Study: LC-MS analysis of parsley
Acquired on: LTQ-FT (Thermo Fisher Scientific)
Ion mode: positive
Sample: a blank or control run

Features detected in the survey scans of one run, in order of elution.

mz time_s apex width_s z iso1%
468.2835 6273 1.9e3 121 - -
502.2840 6273 1.8e3 36 - -
381.0473 6273 1.5e3 39 - -
406.2459 6273 1.5e3 121 - -
442.0127 6273 1.4e3 53 - -
700.2041 6273 1.2e3 25 1 60
724.5154 6273 1.2e3 28 - -
681.6095 6273 9.7e2 42 - -
686.1882 6276 1.9e3 22 - -
710.4959 6276 1.7e3 31 - -
724.5102 6276 1.2e3 33 - -
540.4505 6279 2.7e3 17 1 23
392.3756 6279 2.0e3 25 - -
464.2880 6279 1.4e3 67 - -
370.3334 6279 1.2e3 19 - -
347.3172 6279 1.2e3 22 - -
552.4866 6279 1.1e3 39 - -
540.3057 6279 9.9e2 150 - -
399.3964 6281 1.5e3 19 - -
502.3013 6281 1.2e3 42 - -
385.3807 6284 2.9e3 22 - -
526.2040 6284 2.1e3 56 - -
502.2472 6287 1.9e3 101 - -
376.3201 6287 1.8e3 25 - -
850.2598 6287 1.7e3 25 1 62
520.3150 6287 1.4e3 42 - -
444.4073 6287 1.2e3 22 - -
480.2835 6287 1.2e3 45 - -
800.6535 6287 1.2e3 36 - -
452.2879 6287 1.2e3 39 - -
640.5912 6287 1.1e3 101 - -
670.6025 6287 1.1e3 53 - -
506.2994 6287 1.1e3 130 - -
526.3257 6287 1.0e3 153 - -
520.3589 6287 1.0e3 11 - -
698.5988 6287 9.8e2 59 - -
700.5786 6287 9.7e2 59 - -
581.6123 6290 3.1e3 28 - -
552.5377 6290 3.1e3 25 - -
650.0367 6290 2.5e3 31 - -
480.4711 6290 2.2e3 28 - -
711.4975 6290 2.0e3 17 - -
381.0621 6290 1.7e3 31 - -
449.3626 6290 1.7e3 19 - -
442.0295 6290 1.6e3 29 - -
789.3235 6290 1.5e3 31 - -
736.7053 6290 1.5e3 28 - -
450.2723 6290 1.4e3 173 - -
478.3035 6290 1.2e3 28 - -
540.3417 6290 1.0e3 33 - -
458.4230 6292 2.3e3 19 - -
526.1932 6292 1.8e3 42 - -
396.3487 6292 1.6e3 14 - -
538.3259 6292 1.2e3 70 - -
441.2999 6292 1.2e3 19 - -
684.5782 6292 1.1e3 25 - -
536.8904 6292 1.0e3 113 - -
774.5984 6292 9.8e2 28 - -
552.5293 6298 2.5e3 17 - -
526.2196 6298 2.3e3 11 - -
480.4644 6298 1.8e3 9 - -
552.5007 6301 2.0e3 34 - -
523.8568 6307 2.5e3 15 - -
613.8963 6310 3.1e3 32 - -
690.6311 6310 2.6e3 54 - -
650.0042 6310 2.2e3 38 - -
272.9989 6310 2.1e3 9 - -
393.2244 6310 1.8e3 14 - -
500.8388 6310 1.7e3 9 - -
480.4390 6310 1.6e3 31 - -
486.8227 6310 1.4e3 11 - -
1321.9851 6310 1.4e3 11 - -
409.2643 6310 1.1e3 34 - -
482.8280 6310 1.1e3 11 - -
434.8266 6310 1.1e3 14 - -
548.7676 6313 3.1e3 11 - -
467.8004 6313 2.9e3 14 - -
581.5856 6313 2.8e3 35 - -
1221.9897 6313 2.0e3 14 - -
550.8738 6313 1.9e3 8 - -
624.6672 6313 1.8e3 11 - -
1121.9956 6313 1.8e3 14 - -
1022.0006 6313 1.4e3 14 - -
612.7590 6313 1.3e3 14 - -
471.7951 6313 1.2e3 23 - -
309.2787 6313 1.2e3 23 - -
294.8833 6313 1.1e3 11 - -
272.9021 6313 1.1e3 11 - -
638.6833 6313 1.0e3 32 - -
453.7848 6313 1.0e3 23 - -
920.8235 6313 1.0e3 87 - -
499.8264 6316 2.6e3 26 - -
513.8420 6316 2.5e3 32 - -
507.7408 6316 2.3e3 17 - -
581.5693 6316 2.3e3 11 - -
155.9744 6316 2.3e3 17 - -
155.9738 6316 2.2e3 20 - -
485.8108 6316 1.9e3 42 - -
325.2102 6316 1.9e3 35 - -
485.2613 6316 1.6e3 17 - -
